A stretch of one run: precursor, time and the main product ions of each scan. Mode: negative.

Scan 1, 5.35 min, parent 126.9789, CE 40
82.9896 <999>,
83.0503 <196>,
84.9853 <729>,
98.9849 <70>,
126.9790 <137>

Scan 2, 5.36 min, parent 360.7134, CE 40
59.0135 <27>,
61.9882 <35>,
78.0596 <29>,
78.9593 <59>,
99.9268 <34>,
123.1184 <31>,
126.9047 <999>,
146.9606 <56>,
160.0793 <44>,
174.9558 <60>,
208.9873 <28>,
360.7138 <191>

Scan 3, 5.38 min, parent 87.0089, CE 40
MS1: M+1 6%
52.7553 <91>,
56.5241 <94>,
87.0091 <999>

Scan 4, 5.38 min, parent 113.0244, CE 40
68.9955 <999>,
84.9908 <107>

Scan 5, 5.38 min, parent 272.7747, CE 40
59.0137 <24>,
126.9047 <999>,
158.9505 <22>,
270.7769 <202>,
272.7750 <183>

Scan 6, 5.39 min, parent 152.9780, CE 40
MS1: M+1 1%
64.9986 <117>,
66.9943 <216>,
108.9888 <326>,
110.9844 <999>,
151.0398 <32>,
152.9782 <30>

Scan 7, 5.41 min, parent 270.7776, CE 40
126.9047 <999>,
268.7783 <67>,
270.7773 <286>

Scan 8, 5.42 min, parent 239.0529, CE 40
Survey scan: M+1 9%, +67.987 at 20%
66.0682 <22>,
78.9591 <28>,
95.9553 <21>,
102.9571 <111>,
102.9761 <39>,
120.9057 <24>,
127.0762 <999>,
128.0796 <118>,
141.1013 <28>,
171.0654 <31>,
191.8323 <26>,
195.0630 <26>,
204.0388 <22>,
212.8230 <23>

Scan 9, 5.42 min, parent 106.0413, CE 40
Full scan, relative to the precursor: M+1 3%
65.0144 <142>,
67.5463 <100>,
67.9270 <84>,
89.2403 <120>,
89.4560 <97>,
106.0413 <999>

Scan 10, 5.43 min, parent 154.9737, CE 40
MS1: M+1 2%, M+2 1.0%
64.9986 <29>,
66.9943 <258>,
89.0246 <25>,
108.9887 <88>,
110.9844 <999>,
153.0754 <26>,
154.9737 <80>

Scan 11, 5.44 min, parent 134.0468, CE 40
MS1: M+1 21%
92.0257 <76>,
92.0509 <999>,
107.0364 <67>,
134.0469 <532>

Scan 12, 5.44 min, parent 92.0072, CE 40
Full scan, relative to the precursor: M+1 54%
51.1509 <782>,
52.7556 <875>,
54.4194 <864>,
57.2724 <920>,
69.4274 <999>

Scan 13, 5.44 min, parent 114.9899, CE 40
68.9955 <999>,
69.9990 <27>,
71.0501 <33>,
72.0455 <33>,
84.9909 <106>,
98.0253 <45>,
99.9264 <26>,
102.9892 <39>,
112.9857 <73>

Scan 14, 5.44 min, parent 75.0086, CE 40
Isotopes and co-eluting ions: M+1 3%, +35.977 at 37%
56.0131 <50>,
63.6478 <22>,
72.9931 <103>,
73.0208 <114>,
75.0087 <999>

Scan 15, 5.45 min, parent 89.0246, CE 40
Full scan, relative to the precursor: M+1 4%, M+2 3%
51.1915 <24>,
58.8609 <24>,
59.5722 <27>,
68.9833 <25>,
76.0454 <22>,
84.3935 <25>,
89.0247 <999>

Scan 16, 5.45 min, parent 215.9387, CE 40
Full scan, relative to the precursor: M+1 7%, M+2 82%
59.0136 <36>,
83.0506 <31>,
118.0410 <999>,
119.0442 <26>,
125.0967 <39>,
215.9383 <91>

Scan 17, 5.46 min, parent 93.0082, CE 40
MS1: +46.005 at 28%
65.9986 <999>,
66.0100 <894>

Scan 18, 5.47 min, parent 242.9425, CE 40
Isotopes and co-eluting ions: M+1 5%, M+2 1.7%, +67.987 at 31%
118.9659 <75>,
146.9608 <999>,
147.9642 <25>,
174.9557 <210>,
189.0079 <26>

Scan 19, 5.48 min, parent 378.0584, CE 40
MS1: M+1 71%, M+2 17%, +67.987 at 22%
78.9591 <999>,
96.9700 <203>,
146.9608 <454>,
174.9556 <872>,
241.0114 <37>

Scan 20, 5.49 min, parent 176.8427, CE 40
118.9660 <501>,
146.9609 <999>,
147.9640 <48>,
176.8429 <236>

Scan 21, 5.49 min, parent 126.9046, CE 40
80.9939 <9>,
82.9896 <237>,
83.0504 <21>,
84.9853 <62>,
98.9849 <7>,
125.0241 <7>,
126.9047 <999>

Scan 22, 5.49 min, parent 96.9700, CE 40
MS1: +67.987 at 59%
78.9591 <999>,
96.9700 <183>

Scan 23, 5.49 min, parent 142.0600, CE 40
96.0646 <35>,
97.0678 <324>,
98.0712 <999>,
98.9072 <25>,
99.0553 <33>,
142.0600 <68>

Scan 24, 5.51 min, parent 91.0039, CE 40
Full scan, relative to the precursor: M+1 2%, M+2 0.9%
53.4714 <79>,
72.1549 <91>,
75.4438 <88>,
89.0247 <999>

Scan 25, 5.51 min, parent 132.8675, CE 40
59.0135 <47>,
85.0661 <22>,
87.0454 <19>,
102.9890 <18>,
107.0365 <22>,
131.0710 <22>,
132.8676 <999>

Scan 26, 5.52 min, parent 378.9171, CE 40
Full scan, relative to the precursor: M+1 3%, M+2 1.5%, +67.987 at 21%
78.9591 <999>,
96.9700 <219>,
146.9608 <465>,
174.9556 <899>,
241.0116 <20>

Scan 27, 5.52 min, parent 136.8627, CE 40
92.0509 <999>,
92.9203 <81>,
93.0349 <338>,
93.0543 <386>,
94.0383 <50>,
94.0577 <58>,
134.8651 <370>,
135.0508 <36>,
136.8625 <473>

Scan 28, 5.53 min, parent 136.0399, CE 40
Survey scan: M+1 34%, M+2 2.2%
92.0509 <999>,
92.9203 <58>,
93.0349 <328>,
93.0543 <313>,
94.0382 <34>,
134.0470 <76>,
136.0402 <163>

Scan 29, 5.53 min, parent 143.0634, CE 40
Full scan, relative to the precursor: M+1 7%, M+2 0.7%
59.0136 <25>,
83.0503 <26>,
85.9301 <39>,
87.0091 <24>,
96.0646 <20>,
97.0678 <289>,
98.0712 <999>,
98.9072 <26>,
99.0552 <76>,
100.9048 <28>,
100.9538 <28>,
101.0609 <28>,
143.0631 <138>

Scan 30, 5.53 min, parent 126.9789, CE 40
82.9896 <999>,
83.0503 <142>,
84.9852 <589>,
98.9849 <83>,
126.9790 <89>

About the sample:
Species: Caenorhabditis elegans
Method: negative mode
Fraction: 4.5-5 min
Treatment: heat shock
Run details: fractionation: fraction 4.5-5 min
Data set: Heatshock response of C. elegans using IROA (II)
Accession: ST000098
